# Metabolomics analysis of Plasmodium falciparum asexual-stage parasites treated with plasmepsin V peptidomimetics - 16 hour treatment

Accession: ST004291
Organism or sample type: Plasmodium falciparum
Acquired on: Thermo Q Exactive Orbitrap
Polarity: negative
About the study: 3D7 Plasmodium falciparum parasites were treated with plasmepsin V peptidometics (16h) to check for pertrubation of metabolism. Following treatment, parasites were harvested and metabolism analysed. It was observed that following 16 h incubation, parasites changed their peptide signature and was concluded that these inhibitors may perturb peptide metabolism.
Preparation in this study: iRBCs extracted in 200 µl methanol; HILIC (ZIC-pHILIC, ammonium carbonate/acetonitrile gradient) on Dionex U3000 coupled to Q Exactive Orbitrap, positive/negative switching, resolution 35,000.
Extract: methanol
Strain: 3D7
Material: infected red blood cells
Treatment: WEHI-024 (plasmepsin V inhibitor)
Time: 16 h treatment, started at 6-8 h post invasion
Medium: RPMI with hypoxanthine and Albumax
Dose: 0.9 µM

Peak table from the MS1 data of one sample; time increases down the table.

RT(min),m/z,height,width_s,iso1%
2.77,150.998,4.8e4,11,-
2.79,206.047,6.0e4,16,-
2.80,760.755,1.2e5,13,-
2.80,580.314,1.0e5,17,-
2.80,758.777,9.9e4,8,-
2.80,652.787,8.8e4,14,-
2.80,842.768,6.0e4,13,-
2.80,746.757,5.8e4,10,-
2.80,273.925,5.3e4,20,-
2.80,1071.981,4.9e4,13,-
2.80,103.413,4.9e4,38,-
2.80,778.789,4.2e4,7,-
2.80,129.092,4.1e4,16,-
2.82,188.957,1.1e5,52,-
2.82,822.753,8.2e4,11,-
2.82,648.119,7.8e4,5,-
2.82,122.978,7.0e4,11,-
2.82,919.700,6.6e4,15,-
2.82,739.434,4.9e4,14,-
2.83,122.984,5.4e4,19,-
2.83,803.073,5.1e4,8,-
2.85,1037.658,7.2e4,9,-
2.85,767.751,5.9e4,4,-
2.85,141.982,5.8e4,11,-
2.87,1120.633,5.4e4,21,-
2.88,100.978,7.3e4,19,-
2.90,992.695,7.5e4,8,-
2.90,188.973,5.6e4,8,-
2.90,928.715,5.4e4,8,-
2.90,228.894,4.2e4,7,-
2.91,716.791,1.0e5,8,-
2.91,1003.671,9.1e4,15,-
2.91,1089.638,8.2e4,10,-
2.91,966.013,7.2e4,13,-
2.91,641.825,6.0e4,7,-
2.91,290.029,6.0e4,14,-
2.91,783.463,5.1e4,9,-
2.91,820.782,4.4e4,6,-
2.93,1001.333,8.4e4,6,-
2.93,599.833,7.4e4,9,-
